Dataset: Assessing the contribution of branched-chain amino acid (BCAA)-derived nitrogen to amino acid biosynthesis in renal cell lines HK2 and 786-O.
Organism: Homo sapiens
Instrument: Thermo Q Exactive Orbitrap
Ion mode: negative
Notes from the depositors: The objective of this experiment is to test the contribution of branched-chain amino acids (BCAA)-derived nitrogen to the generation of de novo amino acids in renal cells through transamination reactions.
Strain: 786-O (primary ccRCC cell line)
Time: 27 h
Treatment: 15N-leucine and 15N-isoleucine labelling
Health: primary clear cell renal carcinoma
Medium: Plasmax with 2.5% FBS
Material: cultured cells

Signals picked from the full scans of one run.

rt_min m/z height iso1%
4.09 144.030 1.2e5 -
4.09 219.185 9.1e4 -
4.09 126.019 7.1e4 -
4.11 124.986 6.4e4 -
4.13 106.980 7.7e5 -
4.13 134.865 6.1e4 -
4.15 279.119 3.3e5 -
4.15 231.023 2.0e5 -
4.15 131.090 1.6e5 -
4.15 403.101 5.4e4 -
4.15 144.957 5.3e4 -
4.17 138.019 6.7e5 -
4.17 342.114 3.5e5 14
4.17 124.986 1.0e5 -
4.17 359.045 9.0e4 -
4.17 356.000 8.6e4 -
4.17 187.072 7.6e4 -
4.17 361.043 7.5e4 -
4.17 79.957 5.8e4 -
4.17 315.096 5.3e4 -
4.19 98.024 2.8e5 -
4.19 125.900 2.7e5 -
4.19 305.049 2.6e5 14
4.19 320.010 1.7e5 -
4.19 316.007 1.6e5 -
4.19 182.012 1.4e5 -
4.19 132.867 1.1e5 -
4.19 232.025 9.1e4 -
4.19 272.971 8.8e4 -
4.19 160.061 6.4e4 -
4.21 123.902 7.7e5 -
4.21 298.956 4.6e5 -
4.21 421.972 1.2e5 -
4.21 248.113 1.1e5 -
4.21 124.995 9.4e4 -
4.21 79.956 7.0e4 -
4.23 405.117 2.5e5 14
4.23 250.036 1.7e5 -
4.23 146.973 8.8e4 -
4.23 219.163 8.6e4 -
4.23 125.005 7.4e4 -
4.23 104.035 7.0e4 -
4.26 209.968 5.3e5 -
4.26 294.026 2.7e5 -
4.26 173.081 7.2e4 -
4.26 93.019 7.2e4 -
4.26 172.142 6.5e4 -
4.26 299.955 5.9e4 -
4.28 125.990 1.3e5 -
4.28 411.088 5.7e4 -
4.30 105.936 7.0e5 -
4.30 129.092 4.8e5 -
4.30 125.900 2.7e5 -
4.30 152.035 2.6e5 -
4.30 376.933 2.3e5 -
4.30 192.033 1.4e5 -
4.30 143.915 6.2e4 -
4.30 219.141 5.3e4 -
4.32 189.040 7.5e4 -
4.32 124.977 7.1e4 -
4.34 124.996 1.1e5 -
4.36 289.070 1.6e5 -
4.38 226.067 1.9e5 -
4.38 242.998 6.7e4 -
4.40 244.996 8.3e4 -
4.40 227.071 6.1e4 -
4.40 120.066 6.0e4 -
4.42 163.072 3.0e5 -
4.42 76.970 2.2e5 -
4.42 94.993 6.6e4 -
4.44 178.071 3.0e5 -
4.44 167.979 2.8e5 -
4.47 116.071 2.3e5 -
4.47 102.019 1.2e5 -
4.47 226.038 7.3e4 -
4.47 232.979 5.9e4 -
4.49 138.019 7.0e5 -
4.49 170.996 5.7e5 -
4.49 212.059 1.6e5 -
4.49 108.996 1.1e5 -
4.49 219.186 8.7e4 -
4.49 262.144 8.3e4 -
4.49 275.055 7.2e4 -
4.51 95.980 3.3e5 -
4.51 304.052 2.0e5 -
4.53 80.917 1.7e5 -
4.53 196.010 9.8e4 -
4.53 117.928 7.6e4 -
4.53 285.157 5.9e4 -
4.55 121.029 7.2e5 -
4.55 76.970 2.3e5 -
4.55 214.070 8.6e4 -
4.55 285.093 6.2e4 -
4.57 200.989 1.5e5 -
4.57 171.076 1.2e5 -
4.57 284.160 9.4e4 -
4.57 170.079 6.5e4 -
4.57 222.097 6.2e4 -
4.59 137.986 6.1e4 -
4.59 100.040 5.4e4 -
4.61 215.066 7.8e4 -
4.65 154.947 6.4e5 -
4.68 138.019 6.6e5 -
4.68 144.975 2.6e5 -
4.68 76.970 2.4e5 -
4.68 137.035 1.7e5 -
4.68 239.051 6.0e4 -
4.70 116.928 5.1e5 -
4.70 176.056 3.2e5 7
4.70 174.954 2.5e5 -
4.70 322.008 1.7e5 16
4.72 80.916 1.6e5 -
4.72 219.163 9.5e4 -
4.72 233.021 7.0e4 -
4.72 465.113 6.8e4 -
4.72 149.046 5.6e4 -
4.74 162.076 1.8e5 -
4.74 228.018 1.1e5 -
4.74 248.984 9.4e4 -
4.74 183.015 7.2e4 -
4.76 528.116 1.4e5 -
4.76 301.071 6.2e4 -
4.76 150.039 5.7e4 -
4.76 94.993 5.7e4 -
4.76 192.911 5.5e4 -
4.78 125.900 2.7e5 -
4.78 529.110 1.2e5 -
4.78 232.025 7.8e4 -
4.78 208.934 5.3e4 -
4.80 281.134 2.1e5 -
4.80 344.130 1.2e5 -
4.80 463.116 9.8e4 -
4.80 113.035 6.8e4 -
4.80 250.982 5.7e4 -
4.83 184.967 1.7e5 -
4.83 188.035 1.1e5 -
4.83 155.946 7.8e4 -
4.83 223.797 6.2e4 -
4.83 120.045 5.5e4 -
4.85 174.961 5.9e4 -
4.87 211.039 2.5e5 -
4.87 195.905 1.3e5 -
4.87 157.025 7.4e4 -
4.89 272.882 1.8e5 -
4.89 109.052 5.6e4 -
4.95 123.902 7.0e5 -
4.98 105.936 6.6e5 -
4.98 173.957 3.8e5 -
5.00 215.022 7.5e4 -
5.02 95.980 3.3e5 -
5.02 96.977 2.5e5 -
5.04 123.902 7.0e5 -
5.04 121.029 6.8e5 -
5.04 151.025 3.8e5 -
5.04 265.056 2.4e5 15
5.04 186.973 1.1e5 -
5.04 292.891 6.0e4 -
5.04 219.206 5.3e4 -
5.06 154.947 7.4e5 -
5.06 138.019 6.7e5 -
5.06 76.970 2.2e5 -
5.06 331.028 2.0e5 -
5.06 283.077 1.2e5 -
5.06 190.071 9.8e4 -
5.06 473.117 8.8e4 -
5.06 513.109 6.7e4 -
5.08 377.047 1.5e5 18
5.08 180.033 8.4e4 -
5.08 542.956 6.7e4 -
5.10 225.064 7.5e5 13
5.10 288.059 1.5e5 -
5.10 116.050 1.4e5 -
5.10 277.143 5.3e4 -
5.12 122.975 6.5e5 -
5.12 429.153 1.7e5 27
5.12 451.135 8.3e4 29
5.12 476.984 8.0e4 -
5.12 204.079 6.9e4 -
5.12 579.081 6.6e4 -
5.14 76.970 2.3e5 -
5.14 203.090 5.9e4 -
5.17 105.936 5.7e5 -
5.17 371.020 1.5e5 -
5.17 436.992 1.4e5 -
5.17 94.993 6.0e4 -
5.19 216.984 7.8e4 -
5.21 121.029 6.8e5 -
5.21 164.035 1.5e5 -
5.21 116.959 6.6e4 -
5.23 125.900 2.1e5 -
5.25 242.033 2.5e5 -
5.25 149.045 8.7e4 -
5.27 152.002 3.5e5 -
5.27 80.917 2.0e5 -
5.31 78.919 2.7e5 -
5.31 132.030 1.6e5 -
5.31 117.068 1.0e5 -
5.36 138.019 6.4e5 -
5.36 105.019 2.4e5 -
5.38 76.970 2.4e5 -
